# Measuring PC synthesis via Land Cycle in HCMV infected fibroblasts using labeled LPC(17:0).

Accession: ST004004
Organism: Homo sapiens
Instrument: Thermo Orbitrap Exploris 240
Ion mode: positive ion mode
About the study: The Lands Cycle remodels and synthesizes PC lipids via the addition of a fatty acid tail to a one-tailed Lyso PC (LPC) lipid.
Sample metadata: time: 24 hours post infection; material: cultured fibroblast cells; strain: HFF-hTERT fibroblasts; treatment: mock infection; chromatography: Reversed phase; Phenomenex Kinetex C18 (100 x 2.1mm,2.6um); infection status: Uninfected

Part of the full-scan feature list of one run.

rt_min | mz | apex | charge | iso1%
8.99 | 802.6674 | 2.8e5 | 1 | 65
8.99 | 676.6594 | 1.0e5 | 1 | 48
8.99 | 601.5220 | 9.8e4 | - | -
9.01 | 563.5398 | 2.3e5 | 1 | 49
9.01 | 784.6669 | 1.1e5 | 1 | 53
9.01 | 582.5550 | 1.1e5 | - | -
9.01 | 792.6709 | 8.6e4 | - | -
9.01 | 680.7035 | 6.8e4 | - | -
9.01 | 580.5854 | 6.3e4 | - | -
9.01 | 883.6980 | 6.2e4 | - | -
9.01 | 868.7603 | 5.8e4 | - | -
9.02 | 603.5327 | 2.8e5 | 1 | 49
9.02 | 606.6186 | 2.0e5 | 1 | 40
9.02 | 682.6710 | 1.9e5 | 1 | 51
9.02 | 845.6826 | 1.8e5 | - | -
9.02 | 844.7329 | 1.1e5 | 1 | 29
9.03 | 664.5878 | 4.9e5 | 1 | 46
9.03 | 748.6817 | 2.9e5 | 1 | 59
9.03 | 725.7489 | 1.5e5 | 1 | 59
9.03 | 650.5747 | 7.5e4 | - | -
9.04 | 669.5431 | 3.3e5 | 1 | 47
9.04 | 646.6097 | 2.2e5 | 1 | 42
9.04 | 850.7115 | 2.1e5 | - | -
9.04 | 828.7299 | 1.9e5 | - | -
9.04 | 734.6662 | 7.1e4 | - | -
9.04 | 683.6384 | 6.7e4 | - | -
9.04 | 623.5607 | 6.5e4 | - | -
9.05 | 668.6552 | 1.7e5 | 1 | 43
9.05 | 710.6657 | 1.7e5 | 1 | 55
9.05 | 768.6899 | 1.1e5 | 1 | 48
9.05 | 689.5502 | 5.7e4 | - | -
9.06 | 674.6461 | 3.5e5 | 1 | 48
9.06 | 339.2894 | 1.8e5 | 1 | 25
9.06 | 661.5167 | 7.7e4 | - | -
9.06 | 782.7028 | 6.1e4 | - | -
9.06 | 713.5307 | 5.5e4 | - | -
9.07 | 605.5506 | 7.6e5 | 1 | 37
9.07 | 675.5537 | 6.4e5 | 1 | 43
9.07 | 656.6351 | 2.6e5 | 1 | 50
9.07 | 696.6275 | 1.6e5 | 1 | 43
